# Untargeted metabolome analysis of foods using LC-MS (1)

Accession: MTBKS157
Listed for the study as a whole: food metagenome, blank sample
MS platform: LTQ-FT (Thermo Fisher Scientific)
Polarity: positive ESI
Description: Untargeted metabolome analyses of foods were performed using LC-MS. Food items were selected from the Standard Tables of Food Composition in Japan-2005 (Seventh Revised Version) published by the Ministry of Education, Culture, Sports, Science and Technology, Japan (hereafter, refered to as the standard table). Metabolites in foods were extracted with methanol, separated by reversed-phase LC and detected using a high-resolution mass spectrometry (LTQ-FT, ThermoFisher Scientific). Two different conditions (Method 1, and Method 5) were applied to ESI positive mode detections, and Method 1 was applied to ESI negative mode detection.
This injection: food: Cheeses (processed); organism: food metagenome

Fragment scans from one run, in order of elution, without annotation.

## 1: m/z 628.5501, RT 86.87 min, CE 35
strong (>30%): 355.3683 356.4314 383.3878 523.5135 524.4641
medium (5-30%): 327.3244 384.4409 411.4265

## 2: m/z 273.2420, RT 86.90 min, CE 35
strong (>30%): 178.5045 229.2964 245.3500 254.9485
medium (5-30%): 200.4265 255.8073

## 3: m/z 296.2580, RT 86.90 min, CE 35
strong (>30%): 278.2728 279.1776
medium (5-30%): 93.0436 120.8971 150.1456 176.1190 207.2452 211.2018 235.2137 235.9038 237.1668 250.2180 254.3219 255.1832 268.2458 277.1898 283.3016
weak (<5%): 115.9461 126.1303 126.9506 171.8873 243.2002 252.9391 261.1272

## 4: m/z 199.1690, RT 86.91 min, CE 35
strong (>30%): 181.0458
medium (5-30%): 163.0501

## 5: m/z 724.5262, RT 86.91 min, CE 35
strong (>30%): 364.3123
medium (5-30%): 266.2291 361.3066 365.2947 706.6453
weak (<5%): 362.3745 583.9560 707.4984

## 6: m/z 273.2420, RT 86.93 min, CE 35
strong (>30%): 174.8279 189.1146 217.1444 244.9559 255.1891

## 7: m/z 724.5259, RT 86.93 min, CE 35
strong (>30%): 361.1206 364.3651
medium (5-30%): 435.3474 705.3210
weak (<5%): 388.3269 657.7141

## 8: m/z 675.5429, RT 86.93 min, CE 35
strong (>30%): 538.7185 563.1936 645.5517 657.5154
medium (5-30%): 317.2329 338.3630 363.1761 365.2977 517.9485 522.3068 523.5735 525.3598 534.5153 543.3189 581.1884 587.6435 592.7185 598.4923 616.4660
weak (<5%): 586.1783

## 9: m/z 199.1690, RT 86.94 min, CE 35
strong (>30%): 181.0461
medium (5-30%): 163.1669

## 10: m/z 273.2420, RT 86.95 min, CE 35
strong (>30%): 231.2655
medium (5-30%): 162.0857 184.9222 201.8941 237.2144 238.1235

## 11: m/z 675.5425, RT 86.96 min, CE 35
strong (>30%): 336.3101 337.3304 524.6048 657.3969
medium (5-30%): 206.1582 280.8143 492.7411 561.4309 583.1782 588.0369 639.1996

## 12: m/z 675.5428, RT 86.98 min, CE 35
strong (>30%): 657.4431
medium (5-30%): 287.0406 338.8534 358.0211 392.0835 397.6887 406.9827 413.4514 467.2731 506.7339 569.2857 587.5948 617.3607 630.2413 637.2768 641.3818
weak (<5%): 381.7618

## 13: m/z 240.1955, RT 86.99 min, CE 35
strong (>30%): 114.0733 204.1976 209.1349 222.0871 223.1302
medium (5-30%): 179.9657 192.8802 211.9917

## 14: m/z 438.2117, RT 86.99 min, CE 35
strong (>30%): 421.2379

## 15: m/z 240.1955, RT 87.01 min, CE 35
strong (>30%): 83.9624 132.9651 133.8716 149.9195 195.1412 222.0606

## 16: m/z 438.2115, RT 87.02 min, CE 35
strong (>30%): 421.2375

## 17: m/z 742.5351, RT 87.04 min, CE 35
strong (>30%): 601.5147

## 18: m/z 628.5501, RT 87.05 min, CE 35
strong (>30%): 355.3383 383.3867 523.4671
weak (<5%): 327.3423 564.2209 610.4161

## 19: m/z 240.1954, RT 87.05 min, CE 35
strong (>30%): 196.9170 198.0044 198.8663 211.7760 222.1543
medium (5-30%): 69.9518 204.1813

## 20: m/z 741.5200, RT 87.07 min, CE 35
strong (>30%): 600.5233
medium (5-30%): 599.6545

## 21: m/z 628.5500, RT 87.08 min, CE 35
strong (>30%): 355.3456 383.4476 523.5566

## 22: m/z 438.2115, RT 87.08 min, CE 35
strong (>30%): 421.2285

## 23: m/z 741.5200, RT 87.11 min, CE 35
strong (>30%): 599.6674 600.6305

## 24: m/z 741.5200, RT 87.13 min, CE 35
strong (>30%): 599.7617 600.6093

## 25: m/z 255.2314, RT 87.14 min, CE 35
strong (>30%): 237.2130
medium (5-30%): 171.1306 185.0681 199.1219 219.1888
weak (<5%): 143.0288 157.0234

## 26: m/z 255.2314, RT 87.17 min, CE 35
strong (>30%): 237.1219
medium (5-30%): 171.0550 219.2658
weak (<5%): 157.0605 185.1756 199.1465

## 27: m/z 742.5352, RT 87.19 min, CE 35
strong (>30%): 602.5838 603.5930
medium (5-30%): 601.6848

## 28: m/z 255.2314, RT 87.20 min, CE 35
strong (>30%): 237.2138
medium (5-30%): 156.9778 170.9816 184.9794 199.0417 219.2505

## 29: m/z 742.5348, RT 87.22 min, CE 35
strong (>30%): 603.5831
medium (5-30%): 601.5635 602.7039
weak (<5%): 604.2191

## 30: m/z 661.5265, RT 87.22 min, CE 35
strong (>30%): 323.2072 495.6035 626.5225 643.6390
medium (5-30%): 383.2963 519.1645 520.8911 645.3459
